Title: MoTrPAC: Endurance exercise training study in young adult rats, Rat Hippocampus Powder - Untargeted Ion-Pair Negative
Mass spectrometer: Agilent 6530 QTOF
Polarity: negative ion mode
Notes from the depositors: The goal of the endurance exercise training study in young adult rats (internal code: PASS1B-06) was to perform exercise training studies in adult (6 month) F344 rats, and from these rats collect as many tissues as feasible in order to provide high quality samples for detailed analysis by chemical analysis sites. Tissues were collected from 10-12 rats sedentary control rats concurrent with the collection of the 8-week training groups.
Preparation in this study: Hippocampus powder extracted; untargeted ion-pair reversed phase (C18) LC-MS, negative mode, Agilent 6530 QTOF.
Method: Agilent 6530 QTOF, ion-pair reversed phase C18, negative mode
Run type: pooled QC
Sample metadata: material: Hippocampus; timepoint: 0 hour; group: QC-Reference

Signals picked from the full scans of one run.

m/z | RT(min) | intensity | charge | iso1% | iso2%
619.025 | 13.49 | 3.2e3 | - | - | -
691.037 | 13.49 | 3.1e3 | - | - | -
751.043 | 13.49 | 3.0e3 | - | - | -
811.048 | 13.49 | 2.8e3 | - | - | -
821.044 | 13.49 | 2.6e3 | - | - | -
316.921 | 13.49 | 2.6e3 | - | - | -
613.028 | 13.49 | 2.4e3 | - | - | -
609.029 | 13.49 | 2.2e3 | - | - | -
831.047 | 13.49 | 2.2e3 | - | - | -
865.062 | 13.49 | 1.9e3 | - | - | -
877.063 | 13.49 | 1.8e3 | - | - | -
554.007 | 13.49 | 1.8e3 | - | - | -
901.056 | 13.49 | 1.6e3 | - | - | -
662.042 | 13.49 | 1.6e3 | - | - | -
919.048 | 13.49 | 1.6e3 | - | - | -
748.051 | 13.49 | 1.5e3 | - | - | -
838.047 | 13.49 | 1.5e3 | - | - | -
626.035 | 13.49 | 1.5e3 | - | - | -
933.058 | 13.49 | 1.4e3 | - | - | -
541.013 | 13.49 | 9.9e2 | - | - | -
727.041 | 13.50 | 3.2e3 | - | - | -
723.036 | 13.50 | 3.1e3 | - | - | -
771.046 | 13.50 | 3.1e3 | - | - | -
749.042 | 13.50 | 3.1e3 | - | - | -
789.048 | 13.50 | 2.9e3 | 1 | 74 | 110
807.039 | 13.50 | 2.9e3 | - | - | -
819.049 | 13.50 | 2.6e3 | - | - | -
659.032 | 13.50 | 2.6e3 | 1 | 65 | -
817.049 | 13.50 | 2.5e3 | - | - | -
861.053 | 13.50 | 2.4e3 | - | - | -
625.027 | 13.50 | 2.1e3 | - | - | -
702.033 | 13.50 | 1.9e3 | - | - | -
927.056 | 13.50 | 1.5e3 | - | - | -
686.041 | 13.50 | 1.5e3 | - | - | -
571.021 | 13.50 | 1.4e3 | - | - | -
527.018 | 13.50 | 1.2e3 | - | - | -
602.033 | 13.50 | 1.1e3 | - | - | -
622.012 | 13.50 | 1.1e3 | - | - | -
900.048 | 13.50 | 9.4e2 | - | - | -
757.043 | 13.52 | 3.3e3 | - | - | -
